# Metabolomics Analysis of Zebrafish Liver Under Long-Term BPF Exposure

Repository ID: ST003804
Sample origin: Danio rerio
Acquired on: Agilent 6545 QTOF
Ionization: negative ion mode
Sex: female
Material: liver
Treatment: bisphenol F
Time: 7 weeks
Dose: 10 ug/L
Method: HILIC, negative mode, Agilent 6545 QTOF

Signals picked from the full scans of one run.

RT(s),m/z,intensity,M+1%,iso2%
21,119.0,1.2e4,-,-
32,119.0,1.2e4,-,-
39,143.1,4.7e2,-,-
40,83.0,6.8e2,-,-
40,87.0,5.8e2,-,-
41,169.1,7.5e2,-,-
41,208.9,6.6e2,-,-
43,95.0,1.3e4,-,-
44,166.1,3.0e3,-,-
46,154.9,4.5e2,-,-
47,249.0,4.9e4,2,-
47,173.0,2.5e3,-,-
47,89.0,7.1e2,-,-
48,104.0,1.2e3,-,-
48,84.0,8.3e2,-,-
48,336.9,8.1e2,-,-
48,106.0,7.9e2,-,-
48,115.1,7.3e2,-,-
48,258.9,4.7e2,-,-
49,116.9,7.9e2,-,-
51,143.1,5.0e2,-,-
52,683.3,1.3e3,-,-
53,509.3,6.5e4,22,5
53,507.3,1.1e3,39,-
54,865.5,8.4e4,44,11
54,747.5,3.2e3,36,-
54,773.5,3.0e3,35,19
54,489.3,1.1e3,30,-
54,337.2,7.2e2,-,-
54,525.3,6.2e2,-,-
54,143.1,5.2e2,-,-
55,473.3,8.6e3,24,4
55,311.2,5.0e3,18,-
55,325.2,4.2e3,21,-
55,339.2,2.7e3,18,-
55,265.1,2.5e3,-,-
55,771.5,1.1e3,41,-
55,590.4,1.1e3,-,-
55,535.3,8.8e2,-,-
55,279.2,8.0e2,-,-
55,383.4,7.3e2,-,-
55,745.5,7.0e2,-,-
55,309.2,6.3e2,-,-
55,465.3,4.6e2,-,-
56,321.2,5.5e3,16,-
56,297.2,1.5e3,25,-
56,362.2,1.3e3,-,-
56,719.5,1.0e3,-,-
56,434.2,9.1e2,-,-
56,370.0,6.3e2,-,-
56,369.3,5.9e2,-,-
56,408.2,5.8e2,-,-
57,327.2,2.4e5,13,11
57,834.5,2.2e4,39,13
57,605.4,4.4e3,33,-
57,229.1,2.8e3,-,-
57,909.5,2.2e3,44,-
57,307.3,1.8e3,-,-
57,331.3,1.8e3,-,-
57,499.3,9.2e2,-,-
57,591.4,8.6e2,-,-
57,269.2,7.9e2,-,-
57,355.3,7.3e2,-,-
57,337.3,6.8e2,-,-
57,357.3,6.6e2,-,-
58,281.3,1.2e5,13,19
58,255.2,1.1e5,11,1
58,883.5,6.9e4,36,26
58,279.2,5.9e4,13,-
58,881.5,5.7e4,39,-
58,301.2,3.8e4,16,18
58,806.5,1.5e4,38,19
58,855.5,1.3e4,43,-
58,857.5,6.2e3,40,18
58,253.2,4.6e3,17,-
58,879.5,4.5e3,48,-
58,277.2,2.9e3,17,-
58,907.5,2.3e3,42,-
58,305.2,1.9e3,-,-
58,454.2,1.7e3,28,-
58,832.5,1.5e3,73,-
58,905.5,1.3e3,49,-
58,305.2,1.3e3,-,-
58,267.2,1.0e3,-,-
58,903.5,8.9e2,52,-
58,869.5,8.4e2,46,-
58,820.5,7.2e2,-,-
58,654.3,6.1e2,-,-
58,555.3,6.1e2,-,-
58,871.5,4.4e2,-,-
59,269.1,8.2e2,-,-
59,241.2,8.0e2,-,-
59,529.3,6.2e2,-,-
59,275.2,5.7e2,-,-
59,378.2,5.2e2,-,-
59,125.9,4.6e2,-,-
60,293.2,3.8e4,14,1
60,429.4,1.1e4,25,4
60,697.3,6.0e3,33,-
60,309.2,3.1e3,23,-
60,513.3,1.4e3,28,-
60,114.9,1.3e3,-,-
60,535.5,1.0e3,-,-
60,536.5,9.0e2,-,-
60,236.1,6.0e2,-,-
60,607.4,4.4e2,-,-
61,515.3,9.6e4,20,4
61,227.2,1.9e3,-,-
61,896.6,1.4e3,33,-
61,267.2,5.7e2,-,-
62,199.2,9.7e2,-,-
62,501.3,7.9e2,-,-
62,93.0,4.8e2,-,-
62,313.1,4.6e2,-,-
63,762.5,4.9e4,36,-
63,790.5,2.3e4,36,20
63,764.5,1.8e4,31,12
63,788.5,1.1e4,40,-
63,736.5,7.0e3,36,20
63,786.5,5.4e3,44,-
63,878.6,2.0e3,43,-
63,746.5,1.7e3,-,-
63,938.6,1.6e3,51,-
63,760.5,1.3e3,42,-
63,940.6,1.2e3,55,26
63,776.5,9.3e2,58,-
63,814.5,7.9e2,50,-
63,239.1,7.1e2,-,-
63,115.1,6.7e2,-,-
63,716.5,6.2e2,-,-
63,812.5,4.4e2,-,-
64,866.6,3.9e5,48,20
64,892.6,5.1e4,41,-
64,894.6,2.9e4,35,12
64,850.6,2.3e4,39,28
64,890.6,2.0e4,42,-
64,864.5,7.1e3,44,-
64,824.5,2.7e3,41,-
64,876.6,2.7e3,49,-
64,912.5,2.6e3,56,-
64,880.6,2.0e3,60,-
64,914.6,1.7e3,49,-
64,916.6,1.3e3,46,-
64,920.6,1.2e3,51,-
64,874.6,1.2e3,58,-
64,918.6,1.1e3,50,-
64,248.1,6.3e2,-,-
64,838.5,6.0e2,-,-
65,820.6,1.3e5,37,6
65,840.5,4.1e4,36,27
65,818.6,3.4e4,35,-
65,844.6,1.2e4,38,-
65,846.6,1.1e4,38,7
65,804.6,7.4e3,35,14
65,848.6,4.3e3,35,-
65,816.5,2.5e3,42,-
65,802.6,2.0e3,45,-
65,794.6,1.4e3,44,-
65,826.6,1.1e3,51,-
65,888.5,9.9e2,63,-
65,828.6,9.7e2,47,-
65,830.6,9.7e2,52,-
65,545.3,9.3e2,37,-
65,834.6,8.6e2,49,-
65,336.2,6.8e2,-,-
65,832.6,6.5e2,-,-
65,832.6,5.1e2,-,-
66,171.1,1.0e4,10,-
66,157.1,8.8e3,10,-
67,165.0,7.7e2,-,-
67,364.2,6.0e2,-,-
68,143.1,1.9e3,-,-
68,545.3,1.0e3,33,-
69,114.9,1.2e3,-,-
69,183.0,6.1e2,-,-
70,531.3,1.2e6,29,7
70,113.0,1.6e4,-,-
70,529.3,4.3e3,25,-
70,69.0,2.6e3,-,-
70,115.1,5.8e2,-,-
71,498.3,4.1e3,27,-
72,220.1,6.1e3,9,-
72,763.6,3.3e3,42,15
72,185.0,2.8e3,-,-
72,238.1,4.9e2,-,-
73,129.1,9.8e2,-,-
73,182.0,7.3e2,-,-
73,333.1,5.8e2,-,-
74,129.1,3.1e3,-,-
74,568.3,1.3e3,-,-
74,262.1,7.8e2,-,-
75,584.4,4.0e4,18,-
75,628.3,2.5e4,28,13
75,480.3,1.3e4,22,-
75,524.3,9.6e3,22,11
75,568.3,2.4e3,-,-
75,617.3,1.9e3,33,-
75,599.3,1.8e3,-,-
75,610.4,1.7e3,-,-
75,619.3,1.5e3,-,-
75,597.3,1.5e3,-,-
75,612.3,1.4e3,-,-
75,242.1,1.3e3,-,-
75,608.4,9.8e2,-,-
75,437.3,8.9e2,-,-
75,352.3,8.2e2,-,-
75,500.3,6.8e2,-,-
75,290.1,4.3e2,-,-
76,556.3,3.6e5,20,2
76,582.3,6.3e4,19,-
76,540.3,2.0e4,21,-
76,580.3,1.7e4,20,-
76,452.3,1.1e4,-,-
76,409.2,7.1e3,22,-
76,566.3,3.5e3,-,-
76,478.3,3.1e3,30,-
76,602.3,3.0e3,-,-
76,570.3,2.7e3,33,-
76,547.3,1.9e3,-,-
76,435.3,1.8e3,-,-
76,237.1,1.5e3,-,-
76,476.3,1.0e3,-,-
76,564.3,1.0e3,-,-
76,213.1,6.6e2,-,-
77,91.0,1.4e4,5,-
77,514.3,9.8e3,-,-
77,103.0,4.7e3,-,-
77,115.1,1.7e3,-,-
77,134.0,1.0e3,-,-
77,75.0,8.3e2,-,-
77,101.1,7.8e2,-,-
78,228.0,1.9e3,26,-
78,125.9,6.3e2,-,-
78,173.0,4.4e2,-,-
79,84.0,1.9e3,-,-
79,123.9,7.7e2,-,-
79,89.0,6.3e2,-,-
79,140.1,4.6e2,-,-
80,215.1,5.8e2,-,-
81,169.1,9.9e2,-,-
81,184.1,6.7e2,-,-
81,339.2,6.3e2,-,-
81,214.0,5.2e2,-,-
82,705.3,2.7e3,-,-
83,173.0,1.4e3,-,-
85,105.9,5.1e2,-,-
86,706.3,1.0e3,56,-
90,560.9,6.2e2,-,-
93,75.0,4.4e2,-,-
95,194.9,1.4e3,-,-
97,157.1,5.9e2,-,-
99,337.9,4.4e3,-,-
99,339.9,1.7e3,-,-
101,325.2,1.3e3,-,-
101,258.9,6.5e2,-,-
101,199.0,6.3e2,-,-
101,213.1,6.0e2,-,-
101,238.1,5.0e2,-,-
101,819.6,4.8e2,-,-
102,866.5,5.8e3,46,23
102,297.2,7.6e2,-,-
102,167.1,5.3e2,-,-
103,762.5,9.1e2,55,-
103,850.6,6.1e2,50,-
103,846.6,5.5e2,-,-
103,205.9,4.8e2,-,-
103,883.5,4.7e2,-,-
104,114.9,5.3e3,-,-
104,820.6,3.8e3,39,12
104,116.9,3.2e3,9,-
104,892.6,1.0e3,50,-
104,818.5,9.7e2,-,-
104,790.5,8.0e2,54,-
104,136.0,7.9e2,-,-
104,894.6,7.8e2,47,-
104,742.4,7.0e2,40,-
104,553.3,4.5e2,-,-
104,168.0,4.3e2,-,-
104,844.6,4.2e2,-,-
105,531.3,5.6e4,20,5
105,101.0,8.2e2,-,-
105,339.2,7.2e2,-,-
105,242.0,6.2e2,-,-
105,764.5,5.9e2,-,-
105,256.1,4.5e2,-,-
106,166.1,8.0e3,-,-
106,113.0,1.7e3,-,-
106,183.0,1.4e3,-,-
106,97.0,7.5e2,-,-
106,203.9,4.9e2,-,-
107,249.0,1.1e5,1,-
107,311.2,1.6e3,29,-
107,325.2,1.2e3,-,-
107,238.1,7.9e2,-,-
107,293.2,7.3e2,-,-
107,763.6,6.4e2,-,-
108,228.0,8.4e3,-,-
108,101.0,6.8e2,-,-
108,87.0,6.1e2,-,-
109,584.4,7.7e3,27,-
109,237.1,3.1e3,14,17
109,628.3,3.1e3,36,-
109,545.3,5.5e2,-,-
110,556.3,1.6e5,19,2
110,582.3,1.3e4,20,-
110,452.3,1.2e4,-,-
110,480.3,1.2e4,19,-
110,540.3,1.0e4,-,-
110,547.3,8.2e3,-,-
110,524.3,5.8e3,-,-
110,580.3,4.8e3,-,-
110,617.3,4.7e3,-,-
110,409.2,4.0e3,-,-
110,599.3,3.9e3,-,-
110,597.3,3.7e3,-,-
110,619.3,3.4e3,-,-
110,129.0,2.7e3,-,-
110,498.3,1.7e3,-,-
110,99.0,7.6e2,-,-
110,578.3,6.3e2,-,-
110,296.1,5.5e2,-,-
111,514.3,4.1e4,21,5
111,121.0,1.8e4,-,-
111,316.3,4.9e3,-,-
111,101.1,2.2e3,-,-
111,117.1,2.1e3,-,-
111,571.3,1.9e3,-,-
111,568.3,1.8e3,-,-
111,236.1,1.6e3,-,-
112,91.0,1.1e4,6,-
112,275.6,1.6e3,-,-
112,89.0,5.0e2,-,-
113,134.0,1.7e3,-,-
114,134.0,1.6e3,-,-
114,143.1,5.5e2,-,-
115,280.1,1.7e3,-,-
115,465.3,6.9e2,-,-
116,556.4,2.3e3,34,-
118,258.9,4.2e2,-,-
120,177.0,8.5e2,-,-
122,145.0,6.2e3,6,-
122,234.1,1.9e3,-,-
122,127.0,9.7e2,-,-
122,143.1,5.5e2,-,-
123,87.0,9.8e2,-,-
123,77.0,8.0e2,-,-
124,498.3,4.2e3,27,7
124,672.3,7.3e2,48,-
124,75.0,6.6e2,-,-
126,115.1,6.6e2,-,-
126,157.1,5.8e2,-,-
127,111.0,1.2e3,-,-
132,83.0,9.1e2,-,-
132,87.0,7.2e2,-,-
133,154.9,4.7e2,-,-
133,560.9,4.5e2,-,-
134,173.0,2.2e3,-,-
134,111.0,1.5e3,-,-
134,185.0,1.1e3,-,-
134,539.3,5.6e2,-,-
135,210.0,1.7e3,-,-
135,85.0,6.1e2,-,-
136,325.2,6.8e2,-,-
136,208.9,5.5e2,-,-
138,103.0,2.5e3,-,-
138,115.1,6.3e2,-,-
144,336.9,7.0e2,-,-
146,272.9,4.6e2,-,-
149,195.0,1.7e3,-,-
150,157.1,6.1e2,-,-
151,405.1,5.3e2,-,-
152,101.0,4.5e2,-,-
153,273.1,5.3e2,-,-
153,143.1,5.1e2,-,-
154,236.0,1.4e3,-,-
155,147.0,5.4e2,-,-
157,357.1,5.0e2,-,-
157,220.1,4.8e2,-,-
158,89.0,4.4e2,-,-
159,115.1,7.7e2,-,-
161,143.1,5.7e2,-,-
162,187.0,8.8e2,-,-
165,101.0,4.7e2,-,-
166,395.0,4.5e2,-,-
168,89.0,9.5e2,-,-
168,266.1,5.8e2,-,-
168,143.1,5.2e2,-,-
168,144.0,4.6e2,-,-
169,221.0,2.4e3,-,-
169,117.0,1.4e3,-,-
170,134.0,3.9e3,-,-
171,263.0,1.6e3,-,-
172,166.0,4.3e3,-,-
173,343.1,5.4e2,-,-
176,196.0,1.3e3,-,-
177,91.0,5.9e2,-,-
178,173.0,1.7e3,-,-
178,89.0,1.3e3,-,-
182,89.0,2.7e3,-,-
182,143.1,6.3e2,-,-
